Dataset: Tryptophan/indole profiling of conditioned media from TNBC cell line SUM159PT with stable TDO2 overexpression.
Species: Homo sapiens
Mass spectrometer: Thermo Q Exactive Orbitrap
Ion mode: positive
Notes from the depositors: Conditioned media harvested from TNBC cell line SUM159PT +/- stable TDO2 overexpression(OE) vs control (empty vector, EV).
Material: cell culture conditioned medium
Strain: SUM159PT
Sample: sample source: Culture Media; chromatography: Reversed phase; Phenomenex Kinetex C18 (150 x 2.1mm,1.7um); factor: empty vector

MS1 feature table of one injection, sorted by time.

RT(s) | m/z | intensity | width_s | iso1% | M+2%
2 | 224.011 | 1.3e5 | 5 | - | -
3 | 125.961 | 1.5e4 | 3 | - | -
3 | 157.988 | 1.3e4 | 4 | - | -
3 | 199.975 | 1.3e4 | 3 | - | -
4 | 156.102 | 1.4e4 | 5 | - | -
4 | 110.522 | 3.8e5 | 2 | - | -
4 | 108.517 | 8.2e4 | 13 | - | -
4 | 208.190 | 2.6e4 | 22 | - | -
4 | 202.029 | 2.1e4 | 3 | - | -
4 | 192.061 | 2.1e4 | 14 | - | -
4 | 107.529 | 1.9e4 | 5 | - | -
4 | 117.102 | 1.6e4 | 5 | - | -
4 | 101.096 | 1.6e4 | 4 | - | -
4 | 252.174 | 1.5e4 | 3 | - | -
4 | 282.910 | 1.3e4 | 3 | - | -
4 | 163.075 | 1.3e4 | 2 | - | -
5 | 90.008 | 3.6e4 | 9 | - | -
5 | 181.993 | 1.9e4 | 2 | - | -
5 | 98.509 | 3.7e4 | 16 | - | -
5 | 112.519 | 3.4e4 | 6 | - | -
5 | 125.529 | 2.0e4 | 10 | - | -
5 | 99.514 | 1.8e4 | 5 | - | -
5 | 250.146 | 1.5e4 | 3 | - | -
5 | 159.101 | 1.5e4 | 3 | - | -
5 | 110.060 | 1.3e4 | 3 | - | -
6 | 170.469 | 1.7e4 | 6 | - | -
6 | 242.982 | 1.3e4 | 3 | - | -
6 | 136.022 | 1.3e4 | 5 | - | -
7 | 88.525 | 1.9e4 | 2 | - | -
7 | 137.060 | 1.2e4 | 2 | - | -
7 | 183.985 | 1.9e4 | 5 | - | -
8 | 103.032 | 2.3e4 | 5 | - | -
8 | 113.968 | 2.2e4 | 5 | - | -
8 | 81.014 | 1.4e4 | 5 | - | -
8 | 118.035 | 1.2e4 | 4 | - | -
9 | 110.522 | 3.5e5 | 6 | - | -
9 | 124.041 | 2.9e4 | 7 | - | -
9 | 154.997 | 2.4e4 | 6 | - | -
9 | 91.524 | 2.4e4 | 12 | - | -
9 | 113.960 | 2.2e4 | 5 | - | -
9 | 100.112 | 1.9e4 | 21 | - | -
9 | 140.011 | 1.8e4 | 5 | - | -
9 | 182.977 | 1.7e4 | 4 | - | -
9 | 154.985 | 1.7e4 | 4 | - | -
9 | 187.133 | 1.6e4 | 14 | - | -
9 | 92.071 | 1.5e4 | 9 | - | -
9 | 175.119 | 1.5e4 | 17 | - | -
9 | 156.042 | 1.5e4 | 3 | - | -
9 | 131.011 | 1.6e4 | 3 | - | -
9 | 145.097 | 1.5e4 | 10 | - | -
9 | 202.029 | 1.5e4 | 7 | - | -
9 | 163.075 | 1.3e4 | 3 | - | -
10 | 112.519 | 2.9e4 | 5 | - | -
10 | 138.066 | 2.0e4 | 9 | - | -
10 | 113.096 | 1.8e4 | 28 | - | -
10 | 143.981 | 1.6e4 | 5 | - | -
10 | 269.211 | 1.5e4 | 7 | - | -
10 | 114.961 | 1.3e4 | 6 | - | -
10 | 138.480 | 2.0e4 | 2 | - | -
10 | 125.961 | 1.5e4 | 2 | - | -
10 | 124.059 | 1.5e4 | 8 | - | -
10 | 169.960 | 1.3e4 | 4 | - | -
11 | 83.064 | 1.8e4 | 5 | - | -
11 | 189.980 | 1.5e4 | 14 | - | -
11 | 223.169 | 1.4e4 | 12 | - | -
12 | 360.904 | 1.7e4 | 13 | - | -
12 | 149.096 | 1.5e4 | 14 | - | -
12 | 156.102 | 1.5e4 | 13 | - | -
12 | 204.025 | 1.4e4 | 8 | - | -
12 | 140.011 | 1.4e4 | 3 | - | -
12 | 116.053 | 1.9e4 | 29 | - | -
12 | 234.956 | 1.7e4 | 19 | - | -
12 | 193.122 | 1.3e4 | 7 | - | -
12 | 136.022 | 1.3e4 | 2 | - | -
12 | 101.096 | 1.2e4 | 6 | - | -
12 | 107.517 | 1.6e4 | 4 | - | -
14 | 110.017 | 2.4e4 | 4 | - | -
14 | 150.027 | 1.6e4 | 22 | - | -
14 | 80.948 | 1.1e4 | 4 | - | -
14 | 112.519 | 3.6e4 | 3 | - | -
14 | 113.967 | 1.9e4 | 12 | - | -
14 | 138.480 | 1.5e4 | 4 | - | -
14 | 250.147 | 1.5e4 | 15 | - | -
14 | 111.044 | 1.3e4 | 2 | - | -
15 | 132.975 | 1.2e4 | 6 | - | -
15 | 125.964 | 2.5e4 | 9 | - | -
15 | 124.040 | 2.5e4 | 8 | - | -
15 | 277.965 | 1.7e4 | 10 | - | -
15 | 130.522 | 1.6e4 | 4 | - | -
16 | 86.079 | 1.5e4 | 10 | - | -
16 | 89.008 | 1.4e4 | 3 | - | -
17 | 171.959 | 1.5e4 | 6 | - | -
17 | 132.977 | 1.3e4 | 4 | - | -
17 | 103.131 | 2.0e4 | 30 | - | -
17 | 104.034 | 1.3e4 | 6 | - | -
17 | 148.097 | 1.5e4 | 18 | - | -
17 | 107.085 | 1.4e4 | 6 | - | -
18 | 110.522 | 3.2e5 | 9 | - | -
18 | 103.032 | 1.8e4 | 9 | - | -
18 | 182.976 | 1.3e4 | 4 | - | -
18 | 92.071 | 1.6e4 | 8 | - | -
18 | 81.014 | 1.4e4 | 6 | - | -
19 | 121.040 | 2.7e4 | 7 | - | -
19 | 182.081 | 2.2e4 | 17 | - | -
19 | 154.996 | 2.0e4 | 9 | - | -
19 | 150.996 | 1.8e4 | 11 | - | -
19 | 205.086 | 1.7e4 | 7 | - | -
19 | 104.008 | 1.5e4 | 16 | - | -
19 | 130.017 | 1.4e4 | 3 | - | -
19 | 125.082 | 1.4e4 | 10 | - | -
19 | 120.981 | 1.3e4 | 6 | - | -
19 | 126.066 | 1.1e4 | 3 | - | -
19 | 289.965 | 2.3e4 | 21 | - | -
19 | 137.060 | 1.4e4 | 13 | - | -
19 | 139.976 | 1.2e4 | 4 | - | -
19 | 113.960 | 1.5e4 | 3 | - | -
20 | 130.977 | 1.2e4 | 6 | - | -
21 | 157.086 | 2.3e4 | 13 | - | -
21 | 91.524 | 2.2e4 | 15 | - | -
21 | 163.075 | 1.4e4 | 4 | - | -
21 | 170.961 | 1.6e4 | 19 | - | -
21 | 171.959 | 1.5e4 | 2 | - | -
21 | 226.011 | 1.5e4 | 4 | - | -
21 | 124.059 | 1.2e4 | 6 | - | -
21 | 132.531 | 2.3e4 | 10 | - | -
21 | 142.123 | 1.4e4 | 11 | - | -
22 | 117.028 | 1.9e4 | 11 | - | -
22 | 89.035 | 1.3e4 | 5 | - | -
22 | 112.520 | 2.1e4 | 5 | - | -
22 | 242.982 | 1.5e4 | 4 | - | -
22 | 99.514 | 1.4e4 | 2 | - | -
23 | 110.522 | 2.9e5 | 4 | - | -
23 | 113.968 | 2.1e4 | 11 | - | -
23 | 125.529 | 1.8e4 | 3 | - | -
23 | 128.082 | 1.7e4 | 8 | - | -
23 | 168.977 | 1.5e4 | 4 | - | -
23 | 101.034 | 1.5e4 | 6 | - | -
23 | 275.888 | 1.4e4 | 3 | - | -
23 | 127.050 | 1.3e4 | 2 | - | -
23 | 189.980 | 1.2e4 | 3 | - | -
23 | 252.174 | 1.7e4 | 9 | - | -
23 | 92.071 | 1.6e4 | 9 | - | -
23 | 104.034 | 1.4e4 | 4 | - | -
23 | 89.008 | 1.4e4 | 5 | - | -
23 | 164.001 | 1.5e4 | 4 | - | -
25 | 136.112 | 1.7e4 | 24 | - | -
25 | 139.976 | 9.8e3 | 2 | - | -
25 | 131.533 | 5.4e4 | 4 | - | -
25 | 118.032 | 1.6e4 | 22 | - | -
25 | 179.107 | 1.2e4 | 4 | - | -
25 | 139.098 | 1.6e4 | 19 | - | -
25 | 128.082 | 1.5e4 | 3 | - | -
25 | 118.943 | 1.2e4 | 3 | - | -
26 | 155.070 | 2.0e4 | 20 | - | -
26 | 97.028 | 2.0e4 | 12 | - | -
26 | 360.904 | 1.9e4 | 5 | - | -
26 | 185.984 | 1.8e4 | 8 | - | -
26 | 127.972 | 1.7e4 | 5 | - | -
26 | 156.102 | 1.7e4 | 3 | - | -
26 | 193.122 | 1.7e4 | 6 | - | -
26 | 135.970 | 1.6e4 | 13 | - | -
26 | 169.960 | 1.6e4 | 7 | - | -
26 | 174.976 | 1.5e4 | 2 | - | -
26 | 227.164 | 1.5e4 | 7 | - | -
26 | 132.976 | 1.4e4 | 9 | - | -
26 | 117.102 | 1.3e4 | 3 | - | -
26 | 94.545 | 1.0e5 | 17 | - | -
27 | 123.049 | 4.9e4 | 9 | - | -
27 | 124.041 | 3.3e4 | 6 | - | -
27 | 154.997 | 2.3e4 | 9 | - | -
27 | 140.011 | 1.7e4 | 5 | - | -
27 | 277.965 | 1.7e4 | 6 | - | -
27 | 204.025 | 1.7e4 | 5 | - | -
27 | 138.066 | 1.6e4 | 5 | - | -
27 | 136.022 | 1.5e4 | 11 | - | -
27 | 132.978 | 1.3e4 | 3 | - | -
27 | 111.023 | 1.3e4 | 4 | - | -
27 | 116.082 | 1.7e4 | 19 | - | -
27 | 129.052 | 1.5e4 | 17 | - | -
27 | 99.092 | 1.4e4 | 10 | - | -
27 | 238.129 | 2.2e4 | 10 | - | -
27 | 112.520 | 2.2e4 | 6 | - | -
27 | 165.091 | 1.5e4 | 9 | - | -
27 | 163.075 | 1.2e4 | 4 | - | -
28 | 171.959 | 1.6e4 | 6 | - | -
28 | 133.101 | 1.4e4 | 5 | - | -
28 | 124.059 | 1.3e4 | 8 | - | -
28 | 142.123 | 1.3e4 | 8 | - | -
29 | 81.053 | 1.4e4 | 4 | - | -
29 | 104.034 | 1.2e4 | 4 | - | -
30 | 125.961 | 1.6e4 | 4 | - | -
30 | 80.948 | 1.4e4 | 7 | - | -
30 | 139.976 | 1.1e4 | 4 | - | -
30 | 269.211 | 1.7e4 | 15 | - | -
30 | 86.079 | 1.6e4 | 3 | - | -
30 | 147.113 | 1.6e4 | 14 | - | -
30 | 148.097 | 1.5e4 | 5 | - | -
30 | 156.042 | 1.2e4 | 2 | - | -
31 | 208.190 | 2.2e4 | 6 | - | -
31 | 154.996 | 2.0e4 | 2 | - | -
31 | 205.086 | 2.0e4 | 4 | - | -
31 | 156.102 | 1.9e4 | 2 | - | -
31 | 234.947 | 1.8e4 | 2 | - | -
31 | 193.122 | 1.6e4 | 2 | - | -
31 | 149.966 | 1.5e4 | 10 | - | -
31 | 138.066 | 1.4e4 | 2 | - | -
31 | 157.086 | 2.2e4 | 3 | - | -
32 | 82.013 | 1.1e5 | 3 | - | -
32 | 207.985 | 5.5e5 | 3 | - | -
32 | 198.001 | 5.0e5 | 3 | - | -
32 | 202.029 | 2.0e5 | 3 | - | -
32 | 174.034 | 1.8e5 | 3 | - | -
32 | 225.995 | 1.1e5 | 2 | - | -
32 | 274.104 | 8.0e4 | 2 | - | -
32 | 187.029 | 7.9e4 | 1 | - | -
33 | 90.007 | 2.5e5 | 2 | - | -
33 | 161.050 | 1.8e5 | 3 | - | -
33 | 166.029 | 6.8e4 | 1 | - | -
33 | 106.992 | 5.0e5 | 3 | - | -
33 | 114.558 | 4.2e5 | 3 | - | -
33 | 116.976 | 3.5e5 | 3 | - | -
33 | 172.018 | 3.2e5 | 3 | - | -
33 | 179.990 | 1.9e5 | 2 | - | -
33 | 149.940 | 1.2e5 | 2 | - | -
33 | 87.004 | 2.9e5 | 3 | - | -
33 | 111.519 | 2.6e5 | 2 | - | -
33 | 72.028 | 2.5e5 | 3 | - | -
33 | 81.014 | 2.4e5 | 3 | - | -
33 | 104.523 | 2.4e5 | 2 | - | -
33 | 154.486 | 2.2e5 | 2 | - | -
33 | 185.983 | 1.5e5 | 2 | - | -
33 | 213.982 | 1.4e5 | 2 | - | -
33 | 173.001 | 1.1e5 | 2 | - | -
33 | 79.516 | 1.1e5 | 2 | - | -
33 | 81.016 | 1.0e5 | 1 | - | -
33 | 70.514 | 5.8e5 | 2 | - | -
33 | 84.037 | 5.7e5 | 2 | - | -
33 | 190.979 | 5.6e5 | 2 | - | -
33 | 172.956 | 5.5e5 | 3 | - | -
33 | 192.976 | 5.4e5 | 2 | - | -
33 | 90.008 | 5.0e5 | 2 | - | -
33 | 165.067 | 4.7e5 | 2 | - | -
33 | 88.509 | 4.7e5 | 2 | - | -
33 | 105.003 | 4.3e5 | 2 | - | -
33 | 126.972 | 4.3e5 | 3 | - | -
33 | 91.524 | 4.0e5 | 2 | - | -
33 | 222.960 | 4.0e5 | 3 | - | -
33 | 103.032 | 3.9e5 | 2 | - | -
33 | 125.002 | 3.5e5 | 3 | - | -
33 | 149.953 | 3.4e5 | 2 | - | -
33 | 167.998 | 3.2e5 | 3 | - | -
33 | 68.993 | 3.1e5 | 3 | - | -
33 | 181.988 | 3.1e5 | 2 | - | -
33 | 97.534 | 2.9e5 | 2 | - | -
33 | 101.053 | 2.7e5 | 2 | - | -
33 | 72.009 | 2.7e5 | 2 | - | -
33 | 115.028 | 2.7e5 | 2 | - | -
33 | 99.012 | 2.6e5 | 3 | - | -
33 | 97.008 | 2.5e5 | 3 | - | -
33 | 119.036 | 2.5e5 | 2 | - | -
33 | 75.032 | 2.5e5 | 2 | - | -
33 | 196.016 | 2.5e5 | 2 | - | -
33 | 213.018 | 2.4e5 | 2 | - | -
33 | 180.044 | 2.4e5 | 2 | - | -
33 | 296.971 | 2.2e5 | 2 | - | -
33 | 109.042 | 2.2e5 | 2 | - | -
33 | 174.953 | 2.2e5 | 2 | - | -
33 | 186.981 | 2.2e5 | 2 | - | -
33 | 89.008 | 2.1e5 | 2 | - | -
33 | 134.987 | 2.1e5 | 3 | - | -
33 | 138.511 | 2.0e5 | 2 | - | -
33 | 245.985 | 2.0e5 | 2 | - | -
33 | 106.029 | 1.9e5 | 2 | - | -
33 | 293.970 | 1.8e5 | 2 | - | -
33 | 170.041 | 1.8e5 | 1 | - | -
33 | 95.542 | 1.8e5 | 2 | - | -
33 | 177.051 | 1.7e5 | 2 | - | -
33 | 182.033 | 1.6e5 | 2 | - | -
33 | 92.040 | 1.6e5 | 2 | - | -
33 | 168.010 | 1.6e5 | 2 | - | -
33 | 110.518 | 1.6e5 | 2 | - | -
33 | 68.982 | 1.6e5 | 2 | - | -
33 | 88.981 | 1.5e5 | 3 | - | -
33 | 180.062 | 1.5e5 | 2 | - | -
33 | 99.010 | 1.4e5 | 1 | - | -
33 | 96.961 | 1.4e5 | 3 | - | -
33 | 165.051 | 1.4e5 | 2 | - | -
33 | 103.532 | 1.4e5 | 2 | - | -
33 | 90.006 | 1.3e5 | 2 | - | -
33 | 187.998 | 1.3e5 | 2 | - | -
33 | 139.527 | 1.3e5 | 1 | - | -
33 | 245.947 | 1.2e5 | 2 | - | -
33 | 107.031 | 9.4e4 | 2 | - | -
33 | 195.061 | 9.3e4 | 2 | - | -
33 | 116.972 | 8.5e4 | 2 | - | -
33 | 244.946 | 8.3e4 | 2 | - | -
33 | 118.943 | 8.0e4 | 2 | - | -
34 | 259.965 | 5.5e5 | 2 | - | -
34 | 103.050 | 5.5e5 | 2 | - | -
34 | 223.988 | 5.1e5 | 2 | 24 | 22
34 | 139.988 | 5.1e5 | 2 | - | -
34 | 139.963 | 5.0e5 | 2 | - | -
34 | 224.011 | 4.8e5 | 2 | - | -
34 | 77.999 | 4.6e5 | 3 | - | -
34 | 111.541 | 4.4e5 | 2 | - | -
34 | 272.997 | 4.3e5 | 2 | - | -
34 | 208.955 | 3.9e5 | 2 | - | -
34 | 233.966 | 3.6e5 | 2 | - | -
34 | 275.938 | 3.4e5 | 2 | - | -
34 | 194.966 | 3.4e5 | 3 | - | -
34 | 114.964 | 3.3e5 | 2 | - | -
34 | 248.900 | 3.3e5 | 2 | - | -
34 | 162.007 | 3.1e5 | 2 | - | -
34 | 194.975 | 3.0e5 | 2 | - | -
34 | 190.944 | 3.0e5 | 2 | - | -
34 | 109.521 | 3.0e5 | 3 | - | -
34 | 147.516 | 2.9e5 | 2 | - | -
34 | 243.997 | 2.7e5 | 2 | - | -
34 | 287.888 | 2.6e5 | 2 | - | -
34 | 92.541 | 2.5e5 | 3 | - | -
34 | 112.967 | 2.4e5 | 2 | - | -
34 | 86.992 | 2.3e5 | 2 | - | -
34 | 230.889 | 2.3e5 | 2 | - | -
34 | 234.961 | 2.1e5 | 2 | - | -
34 | 104.532 | 1.8e5 | 2 | - | -
34 | 92.043 | 1.8e5 | 3 | - | -
34 | 72.937 | 1.8e5 | 3 | - | -
34 | 257.019 | 1.6e5 | 2 | - | -
34 | 153.948 | 1.6e5 | 2 | - | -
34 | 101.528 | 1.5e5 | 2 | - | -
34 | 236.949 | 1.5e5 | 2 | - | -
34 | 172.038 | 1.4e5 | 3 | - | -
34 | 136.008 | 1.4e5 | 2 | - | -
34 | 114.971 | 1.4e5 | 2 | - | -
34 | 167.963 | 1.3e5 | 3 | - | -
34 | 153.993 | 1.2e5 | 2 | - | -
34 | 174.966 | 1.2e5 | 1 | - | -
34 | 298.962 | 1.2e5 | 1 | - | -
34 | 107.528 | 1.2e5 | 2 | - | -
34 | 93.024 | 1.1e5 | 2 | - | -
34 | 106.037 | 9.7e4 | 2 | - | -
34 | 71.531 | 9.4e4 | 2 | - | -
34 | 200.995 | 8.5e4 | 2 | - | -
34 | 216.950 | 5.4e5 | 2 | - | -
34 | 115.086 | 5.2e5 | 2 | - | -
34 | 214.917 | 3.8e5 | 2 | - | -
34 | 232.928 | 3.8e5 | 2 | - | -
34 | 243.000 | 3.4e5 | 2 | - | -
34 | 289.925 | 2.7e5 | 4 | - | -
34 | 71.530 | 2.6e5 | 3 | - | -
34 | 328.915 | 2.3e5 | 2 | - | -
34 | 218.984 | 1.9e5 | 2 | - | -
34 | 93.015 | 1.8e5 | 3 | - | -
34 | 80.016 | 8.9e4 | 3 | - | -
34 | 266.927 | 3.7e5 | 1 | - | -
34 | 282.905 | 3.5e5 | 1 | - | -
34 | 318.937 | 3.0e5 | 1 | - | -
34 | 307.953 | 2.7e5 | 1 | - | -
34 | 215.087 | 2.0e5 | 1 | - | -
34 | 231.065 | 1.9e5 | 1 | - | -
34 | 146.165 | 1.6e5 | 3 | - | -
34 | 259.071 | 1.2e5 | 2 | - | -
35 | 334.914 | 5.2e5 | 1 | - | -
35 | 236.906 | 5.1e5 | 2 | - | -
35 | 402.901 | 3.7e5 | 1 | - | -
35 | 350.892 | 2.5e5 | 1 | - | -
35 | 538.876 | 1.9e5 | 1 | - | -
35 | 674.851 | 1.5e5 | 1 | - | -
35 | 606.863 | 1.3e5 | 1 | - | -
35 | 742.838 | 1.3e5 | 1 | - | -
35 | 333.062 | 1.0e5 | 2 | - | -
35 | 758.813 | 8.5e4 | 1 | - | -
35 | 198.957 | 8.0e4 | 2 | - | -
35 | 417.027 | 8.0e4 | 1 | - | -
35 | 440.868 | 4.9e5 | 2 | - | -
35 | 372.881 | 4.7e5 | 2 | - | -
35 | 168.966 | 3.3e5 | 2 | - | -
35 | 576.843 | 2.9e5 | 2 | - | -
35 | 332.936 | 2.5e5 | 2 | - | -
35 | 304.940 | 2.2e5 | 2 | - | -
35 | 793.847 | 1.4e5 | 1 | - | -
35 | 468.910 | 1.3e5 | 2 | - | -
35 | 690.828 | 1.1e5 | 1 | - | -
35 | 696.845 | 5.3e5 | 2 | - | -
35 | 612.881 | 5.1e5 | 2 | 27 | 19
35 | 764.833 | 4.0e5 | 2 | - | -
35 | 508.856 | 3.3e5 | 2 | - | -
35 | 832.820 | 3.1e5 | 2 | - | -
35 | 816.843 | 2.6e5 | 2 | - | -
35 | 900.807 | 2.2e5 | 2 | - | -
35 | 712.818 | 2.0e5 | 2 | - | -
35 | 884.831 | 2.0e5 | 2 | - | -
35 | 780.806 | 1.5e5 | 2 | - | -
35 | 652.972 | 1.5e5 | 1 | - | -
35 | 691.865 | 1.3e5 | 1 | - | -
36 | 680.868 | 3.9e5 | 2 | - | -
36 | 259.064 | 3.6e5 | 3 | - | -
36 | 395.038 | 3.3e5 | 2 | - | -
36 | 748.856 | 3.2e5 | 2 | 32 | -
36 | 531.013 | 3.1e5 | 2 | - | -
